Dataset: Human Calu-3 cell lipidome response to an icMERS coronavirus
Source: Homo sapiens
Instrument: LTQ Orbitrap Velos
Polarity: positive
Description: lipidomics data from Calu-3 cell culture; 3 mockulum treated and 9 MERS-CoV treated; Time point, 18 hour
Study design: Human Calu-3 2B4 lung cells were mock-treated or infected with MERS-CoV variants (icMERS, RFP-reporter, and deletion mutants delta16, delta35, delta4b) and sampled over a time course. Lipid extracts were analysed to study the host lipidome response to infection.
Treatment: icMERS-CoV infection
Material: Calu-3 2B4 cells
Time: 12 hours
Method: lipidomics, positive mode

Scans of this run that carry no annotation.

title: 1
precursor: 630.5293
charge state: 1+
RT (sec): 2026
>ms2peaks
98.096, 2
128.954, 2
140.108, 4
156.138, 2
206.142, 2
214.935, 2
228.906, 2
349.035, 2
363.273, 10
364.281, 14
365.285, 4
389.288, 3
390.294, 3
422.880, 2
432.338, 8
433.341, 8
445.351, 2
475.398, 12
476.405, 39
477.409, 27
501.413, 2
502.421, 4
505.121, 2
514.020, 2
518.405, 37
519.408, 53
545.474, 3
557.474, 2
558.483, 2
559.490, 5
616.508, 3
630.529, 100

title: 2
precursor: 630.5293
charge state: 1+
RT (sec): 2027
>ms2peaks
363.262, 1
364.310, 3
365.277, 2
390.367, 1
431.440, 1
432.441, 4
433.420, 6
445.394, 1
463.434, 1
475.508, 7
476.442, 16
477.495, 7
478.468, 1
489.515, 3
501.388, 2
502.401, 3
503.495, 2
517.343, 4
518.437, 64
519.432, 100
520.505, 12
543.494, 2
544.543, 3
545.571, 8
547.315, 1
553.573, 2
557.511, 2
559.593, 2
571.596, 2
573.754, 3
575.444, 2
589.432, 1
613.400, 7
614.591, 3
615.617, 2
616.674, 3

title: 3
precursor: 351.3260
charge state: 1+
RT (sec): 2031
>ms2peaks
95.085, 68
97.101, 46
109.101, 97
111.117, 33
113.060, 35
121.101, 15
123.081, 15
123.117, 87
137.096, 20
137.133, 100
141.091, 24
149.133, 15
151.112, 16
151.148, 52
155.107, 15
163.148, 17
165.128, 29
165.164, 42
179.144, 19
179.180, 45
183.138, 84
193.160, 19
193.195, 18
197.154, 19
203.180, 15
207.174, 24
211.170, 14
221.191, 18
221.227, 15
235.206, 14
249.222, 24
263.238, 16
315.303, 16
333.315, 71
334.320, 14
351.323, 98

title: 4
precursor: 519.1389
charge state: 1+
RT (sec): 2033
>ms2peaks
136.962, 2
163.067, 2
221.187, 4
223.000, 2
233.005, 2
237.024, 3
240.164, 2
281.016, 46
299.129, 17
328.230, 2
341.057, 2
351.356, 2
363.345, 4
395.234, 3
425.229, 2
431.394, 4
434.168, 3
443.496, 3
445.333, 3
455.542, 3
456.267, 2
457.483, 2
458.523, 3
459.272, 5
460.531, 4
461.402, 4
474.844, 4
475.552, 4
478.698, 2
484.332, 3
487.428, 4
488.657, 2
501.320, 42
503.052, 100
507.856, 2
510.514, 2

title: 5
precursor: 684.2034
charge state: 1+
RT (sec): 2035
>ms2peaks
147.066, 12
149.045, 58
167.057, 7
207.033, 13
221.085, 50
223.062, 12
225.043, 38
239.096, 12
242.177, 5
266.999, 19
275.899, 4
281.052, 24
285.010, 36
299.062, 18
324.988, 10
341.018, 100
343.915, 5
355.070, 35
359.029, 86
400.985, 22
418.993, 6
455.402, 6
474.998, 4
503.288, 5

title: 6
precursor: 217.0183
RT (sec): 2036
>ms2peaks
91.981, 1
111.044, 5
155.071, 23
157.096, 2
169.068, 1
173.081, 18
175.112, 2
199.097, 2
217.018, 100

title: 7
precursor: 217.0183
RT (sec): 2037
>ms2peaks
105.067, 3
109.023, 2
111.058, 6
114.107, 7
115.028, 3
119.122, 1
121.007, 2
123.067, 5
129.098, 4
133.163, 4
145.974, 1
147.135, 3
154.950, 89
157.042, 35
157.993, 7
161.113, 14
164.993, 3
171.101, 12
173.085, 100
174.013, 2
175.121, 13
175.942, 6
181.016, 1
189.059, 7
198.145, 1
199.087, 64
200.114, 9
202.172, 2
215.169, 3

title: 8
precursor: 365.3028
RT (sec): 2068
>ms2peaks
109.088, 11
119.020, 3
123.100, 15
133.068, 3
137.072, 8
149.133, 3
155.060, 4
163.144, 3
165.037, 3
177.166, 5
191.129, 3
237.145, 6
239.218, 9
241.164, 4
247.313, 3
253.143, 4
265.261, 4
267.320, 7
281.107, 11
283.142, 4
287.299, 4
289.286, 6
291.249, 6
295.353, 7
303.208, 4
305.228, 18
307.342, 6
309.256, 11
319.338, 6
321.300, 3
323.150, 8
333.322, 5
337.296, 7
339.005, 4
347.375, 100
348.291, 35

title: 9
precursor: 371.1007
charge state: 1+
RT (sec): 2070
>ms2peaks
94.969, 2
110.989, 6
129.017, 17
146.980, 13
151.118, 2
159.182, 2
177.121, 3
190.245, 2
195.079, 4
203.176, 9
204.203, 2
219.219, 2
233.121, 2
241.095, 12
259.191, 38
260.037, 3
261.243, 2
268.763, 3
283.334, 1
287.058, 6
295.162, 2
297.259, 2
311.266, 4
313.376, 4
315.341, 3
324.316, 6
328.179, 2
329.114, 16
334.393, 3
335.129, 2
340.379, 2
351.881, 2
353.278, 41
354.233, 6
355.111, 100
362.390, 4

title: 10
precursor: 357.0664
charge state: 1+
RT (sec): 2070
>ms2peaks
91.057, 4
109.102, 3
134.986, 2
163.113, 2
163.202, 2
184.206, 37
185.210, 4
188.202, 3
208.186, 2
212.238, 37
213.240, 6
216.232, 4
225.140, 3
266.999, 13
268.000, 7
268.996, 57
270.975, 4
285.010, 19
286.010, 17
287.007, 100
325.119, 2
326.344, 4
338.377, 14
339.383, 3
341.035, 5
357.068, 52

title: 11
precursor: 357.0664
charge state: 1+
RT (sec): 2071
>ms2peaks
119.074, 3
135.012, 5
171.137, 3
189.153, 6
193.213, 3
203.152, 3
205.020, 10
217.162, 3
231.284, 6
235.299, 6
245.196, 8
247.151, 3
248.976, 4
253.981, 3
257.291, 5
266.989, 22
267.998, 8
269.002, 100
270.069, 6
271.021, 15
272.234, 3
282.333, 4
284.742, 8
286.353, 10
287.083, 27
288.237, 3
297.348, 12
301.377, 7
327.363, 8
329.390, 6
339.324, 52
340.947, 32

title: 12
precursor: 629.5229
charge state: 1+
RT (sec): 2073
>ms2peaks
363.275, 2
364.283, 1
388.283, 1
431.338, 18
444.345, 1
461.336, 3
475.400, 8
487.400, 3
500.408, 1
517.398, 35
543.463, 7
555.464, 1
556.472, 1
557.477, 1
573.460, 1
614.501, 2
629.524, 100

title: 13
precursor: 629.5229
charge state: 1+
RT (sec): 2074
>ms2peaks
364.263, 3
431.337, 19
461.353, 5
475.426, 5
487.409, 7
500.415, 1
517.407, 100
543.442, 16
573.436, 1
599.561, 2
614.509, 1
629.524, 11

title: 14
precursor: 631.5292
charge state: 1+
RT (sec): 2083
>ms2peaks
140.108, 1
364.273, 1
431.336, 3
432.341, 5
433.343, 4
462.335, 1
475.400, 3
476.404, 7
477.406, 4
488.402, 1
517.398, 1
518.401, 11
519.404, 11
544.465, 2
545.467, 3
557.470, 1
558.481, 1
574.454, 1
616.501, 1
631.530, 100

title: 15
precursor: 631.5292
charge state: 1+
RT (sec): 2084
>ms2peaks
364.288, 3
365.368, 3
366.352, 1
431.393, 7
432.395, 18
433.360, 8
461.341, 1
462.376, 5
463.457, 2
475.466, 2
476.470, 7
477.511, 3
487.410, 2
488.460, 6
489.457, 5
501.487, 2
502.491, 1
517.473, 23
518.463, 100
519.448, 65
543.538, 2
544.539, 14
545.517, 12
557.571, 1
558.539, 1
574.534, 1
575.520, 1
600.576, 2
601.687, 2
612.620, 1
615.633, 1
616.681, 1

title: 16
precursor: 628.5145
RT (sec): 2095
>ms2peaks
364.412, 4
431.451, 27
461.447, 6
475.540, 8
487.528, 9
500.541, 2
517.499, 100
518.447, 1
543.514, 18
557.555, 1
573.559, 2
599.585, 2
611.609, 1
614.605, 2

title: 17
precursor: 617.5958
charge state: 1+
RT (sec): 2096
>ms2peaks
293.036, 1
310.875, 1
320.226, 100
321.269, 2
334.283, 4
335.221, 5
391.190, 2
393.294, 1
429.728, 1
445.422, 1
475.543, 1
505.572, 7
506.612, 4
511.439, 1
513.524, 2
516.500, 1
520.525, 2
531.518, 2
532.306, 3
533.231, 2
540.840, 2
557.400, 5
558.175, 1
559.497, 10
560.426, 1
563.570, 2
571.615, 2
573.526, 5
575.734, 1
582.557, 2
586.861, 3
595.070, 1
598.997, 1
599.677, 10
600.443, 5
609.714, 3

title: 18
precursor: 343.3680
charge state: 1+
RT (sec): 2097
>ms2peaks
96.966, 100
252.848, 78
322.826, 85
325.312, 93
326.090, 84

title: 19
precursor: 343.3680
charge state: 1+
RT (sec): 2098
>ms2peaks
122.945, 10
126.114, 3
128.883, 4
141.185, 6
143.048, 3
156.204, 5
161.038, 6
163.147, 4
179.203, 3
181.056, 5
185.206, 21
187.203, 4
191.165, 3
197.068, 4
207.228, 3
228.273, 5
242.095, 10
243.122, 12
245.230, 3
247.287, 3
259.253, 25
266.277, 3
269.279, 6
273.244, 4
283.272, 25
285.252, 4
287.335, 7
295.126, 3
297.949, 9
307.345, 12
313.181, 14
315.341, 3
325.361, 100
326.204, 5
327.200, 3
334.828, 8

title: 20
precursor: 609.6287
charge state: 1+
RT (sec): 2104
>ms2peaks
128.953, 5
149.045, 15
184.074, 12
207.031, 3
220.756, 4
221.084, 30
236.063, 4
239.094, 7
266.999, 9
281.051, 18
285.010, 20
299.061, 11
312.327, 11
317.307, 4
355.070, 100
373.753, 3
400.986, 14
403.466, 4
404.807, 4
408.847, 4
415.038, 14
419.004, 5
518.292, 3
519.111, 4
553.310, 10

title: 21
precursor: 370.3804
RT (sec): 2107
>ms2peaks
95.127, 2
107.114, 2
109.112, 2
111.106, 2
123.142, 2
124.057, 2
125.146, 1
149.101, 1
154.109, 1
161.038, 1
167.151, 2
175.097, 1
191.231, 1
194.990, 6
203.198, 2
208.135, 1
231.198, 1
244.170, 1
257.232, 2
269.009, 2
285.088, 1
287.337, 1
295.029, 2
309.362, 2
310.359, 3
311.232, 3
316.391, 2
322.821, 1
324.328, 2
325.363, 2
326.940, 2
328.886, 11
334.389, 13
352.417, 100
353.384, 14
355.089, 38

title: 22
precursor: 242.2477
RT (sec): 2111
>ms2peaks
80.891, 3
101.135, 2
102.082, 11
109.001, 2
148.996, 2
155.090, 4
158.944, 4
167.113, 5
168.006, 7
169.030, 11
173.122, 6
187.217, 3
189.204, 11
196.026, 4
197.237, 5
200.142, 13
200.946, 19
206.247, 8
207.151, 7
213.186, 4
224.214, 70
225.175, 100
226.127, 9

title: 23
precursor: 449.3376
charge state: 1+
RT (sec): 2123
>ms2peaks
109.102, 60
123.117, 100
128.954, 80
268.273, 40
282.161, 42
440.203, 40

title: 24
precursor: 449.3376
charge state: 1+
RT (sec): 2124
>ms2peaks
123.029, 6
127.085, 3
165.172, 6
181.107, 4
193.135, 7
197.152, 3
205.131, 4
217.231, 3
219.107, 5
233.189, 4
245.234, 5
255.040, 3
269.157, 4
277.134, 5
281.245, 4
295.329, 3
305.330, 4
313.261, 3
319.227, 8
347.373, 9
349.652, 6
364.108, 4
365.330, 6
377.420, 14
379.455, 8
391.400, 13
392.242, 4
393.264, 10
403.434, 5
404.377, 6
419.347, 3
431.415, 100
432.281, 29
433.363, 10
440.255, 8
447.384, 9

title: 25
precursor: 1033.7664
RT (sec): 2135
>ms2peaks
277.200, 5
576.496, 10
621.704, 7
671.598, 13
677.515, 16
711.610, 16
726.429, 20
727.666, 6
748.199, 6
755.430, 11
812.038, 7
824.398, 8
839.920, 12
846.010, 12
848.522, 23
856.864, 7
858.647, 21
870.621, 12
877.681, 9
888.280, 10
905.326, 11
911.887, 31
913.558, 75
929.034, 27
929.648, 16
946.710, 19
948.541, 100
949.250, 11
971.691, 9
973.737, 35
989.857, 8
997.951, 49
998.997, 14
1000.793, 10
1003.536, 8
1015.700, 10

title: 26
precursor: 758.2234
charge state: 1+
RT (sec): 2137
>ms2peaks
147.066, 8
147.868, 2
149.045, 31
166.804, 2
167.056, 3
173.862, 2
178.798, 2
184.073, 100
207.033, 6
215.962, 3
221.084, 25
225.043, 18
239.096, 8
258.139, 2
281.051, 67
283.199, 2
285.009, 8
299.062, 48
311.204, 2
326.964, 5
341.018, 43
344.976, 6
355.071, 24
359.029, 30
379.152, 3
400.986, 4
415.037, 32
429.088, 11
503.099, 3
575.426, 26
656.924, 3
669.903, 3
699.419, 17
710.243, 3
718.110, 3
728.674, 2

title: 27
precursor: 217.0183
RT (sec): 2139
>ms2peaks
83.058, 2
111.029, 13
114.134, 8
121.103, 3
123.106, 2
129.042, 10
129.947, 5
132.122, 3
133.076, 3
135.016, 4
137.095, 4
140.017, 2
143.051, 1
155.063, 93
157.168, 63
158.055, 6
159.087, 1
161.186, 5
171.093, 6
172.081, 1
173.123, 100
175.125, 16
176.042, 1
199.055, 68
200.071, 13
206.227, 4

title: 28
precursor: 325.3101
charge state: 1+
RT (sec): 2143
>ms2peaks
95.085, 12
97.101, 9
97.930, 1
98.070, 1
103.075, 3
107.085, 1
109.101, 11
111.081, 2
111.117, 6
117.091, 1
121.101, 3
123.117, 10
125.096, 2
125.132, 1
128.106, 1
135.117, 2
137.133, 4
139.112, 1
145.124, 1
149.133, 4
151.148, 2
153.127, 2
163.147, 2
165.163, 1
173.153, 1
179.179, 2
233.227, 2
235.242, 3
251.236, 2
253.253, 17
265.990, 2
271.263, 94
325.307, 100

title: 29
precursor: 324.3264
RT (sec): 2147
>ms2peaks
95.081, 3
97.101, 3
109.057, 2
111.112, 2
121.098, 1
123.124, 3
125.138, 2
135.148, 2
137.045, 2
139.042, 1
149.133, 2
151.119, 3
153.103, 3
157.087, 2
167.213, 1
170.196, 1
177.124, 1
195.176, 2
212.207, 2
226.273, 2
233.225, 4
240.203, 2
251.193, 7
253.208, 15
254.249, 2
265.164, 3
268.297, 2
269.230, 3
271.229, 96
282.289, 2
289.350, 13
290.301, 3
306.242, 6
307.242, 37
308.261, 2
324.323, 100

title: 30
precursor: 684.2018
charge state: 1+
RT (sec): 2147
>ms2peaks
117.872, 3
117.875, 3
128.954, 5
138.063, 3
147.065, 9
149.045, 47
151.148, 3
157.881, 3
173.958, 4
184.074, 13
204.778, 3
207.033, 12
221.085, 44
223.064, 4
225.044, 42
239.096, 15
261.013, 3
267.000, 11
281.050, 18
285.010, 39
299.062, 17
319.022, 4
321.769, 3
324.986, 8
341.018, 100
355.070, 33
359.029, 71
400.986, 17
418.991, 7
429.089, 7
461.834, 5
540.582, 4
545.114, 4
609.728, 4
609.758, 4
678.807, 3

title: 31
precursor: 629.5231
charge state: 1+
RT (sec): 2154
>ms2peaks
128.954, 1
164.922, 1
212.774, 1
259.784, 1
269.132, 1
327.382, 1
361.832, 1
363.274, 2
364.285, 1
388.281, 1
390.305, 1
429.997, 1
431.337, 17
461.334, 3
475.400, 7
487.396, 2
498.025, 1
517.398, 32
543.462, 8
556.479, 1
557.476, 1
586.150, 1
614.500, 1
629.522, 100

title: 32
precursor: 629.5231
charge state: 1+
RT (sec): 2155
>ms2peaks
363.348, 1
364.270, 6
431.384, 23
432.348, 7
461.384, 6
474.760, 2
475.456, 6
476.575, 3
487.457, 5
488.569, 1
500.510, 2
517.433, 100
518.446, 20
543.517, 14
544.515, 2
545.204, 1
556.405, 1
557.561, 2
571.470, 2
573.620, 1
599.447, 1
611.604, 3
612.509, 3
613.478, 1

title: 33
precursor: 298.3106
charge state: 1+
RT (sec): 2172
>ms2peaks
125.090, 4
139.090, 7
158.142, 6
171.082, 5
184.223, 9
196.129, 3
198.857, 8
210.214, 4
214.072, 4
229.136, 6
238.027, 6
239.084, 11
240.203, 4
245.282, 9
256.285, 5
263.313, 27
271.318, 3
280.202, 72
281.310, 100

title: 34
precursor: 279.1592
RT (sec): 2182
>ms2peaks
81.073, 3
97.014, 2
113.150, 3
122.986, 4
125.012, 1
135.087, 2
147.100, 1
149.053, 35
151.155, 4
163.136, 4
165.089, 2
166.072, 2
166.958, 19
172.063, 6
174.094, 2
177.196, 4
181.101, 2
188.074, 2
191.177, 2
195.168, 2
199.150, 1
204.994, 100
206.093, 3
207.237, 3
209.078, 2
219.131, 6
221.078, 5
223.227, 1
233.044, 2
243.302, 3
244.244, 4
245.290, 4
249.176, 1
261.186, 38
262.239, 34
263.207, 6

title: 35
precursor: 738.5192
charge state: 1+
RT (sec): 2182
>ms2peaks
104.107, 1
124.999, 2
167.846, 1
184.073, 100
184.187, 1
185.077, 25
186.078, 11
331.111, 1
634.647, 1

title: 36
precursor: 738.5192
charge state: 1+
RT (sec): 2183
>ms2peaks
166.023, 4
183.993, 100
184.967, 31
185.969, 8
191.109, 2
263.189, 3
311.130, 3
378.177, 3
381.165, 3
391.080, 2
407.369, 2
435.504, 2
498.449, 4
530.436, 4
545.181, 3
551.757, 3
555.551, 3
556.487, 2
577.688, 5
588.357, 4
597.553, 14
614.715, 4
619.486, 2
633.375, 2
641.742, 3
653.506, 8
654.370, 5
662.771, 3
677.513, 3
678.352, 5
679.511, 10
695.531, 2
702.825, 3
716.851, 3
720.488, 9
721.555, 6

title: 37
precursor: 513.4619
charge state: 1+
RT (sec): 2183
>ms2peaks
91.051, 3
128.954, 7
164.920, 5
173.789, 3
180.198, 3
252.115, 19
270.127, 6
299.718, 3
326.189, 3
346.155, 9
402.219, 100
458.282, 78

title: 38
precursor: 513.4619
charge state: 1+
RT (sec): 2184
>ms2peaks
269.114, 1
281.091, 1
369.312, 2
402.187, 18
409.107, 1
429.217, 3
451.518, 1
455.257, 3
456.513, 1
457.475, 5
458.306, 100
468.795, 2
477.892, 3
495.432, 11
496.510, 8
497.294, 1

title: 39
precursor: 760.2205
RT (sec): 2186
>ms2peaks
165.991, 3
183.988, 100
281.091, 25
282.089, 10
283.069, 12
298.985, 7
300.165, 2
301.095, 3
309.226, 2
325.076, 3
340.978, 3
343.068, 4
355.213, 4
357.143, 8
429.054, 12
430.151, 4
431.169, 21
447.317, 3
496.133, 3
502.553, 3
503.181, 12
504.349, 17
505.255, 40
631.592, 2
647.035, 3
648.540, 2
662.760, 2
675.473, 3
685.931, 3
699.533, 8
700.498, 67
701.544, 29
703.565, 4
741.993, 8
742.653, 13
743.492, 13

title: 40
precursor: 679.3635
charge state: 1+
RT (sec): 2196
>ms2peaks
262.295, 6
295.327, 30
327.065, 8
478.472, 34
529.966, 29
547.618, 35
551.391, 16
556.999, 19
616.402, 18
619.167, 42
635.879, 36
639.673, 26
643.561, 77
661.553, 100
662.951, 21
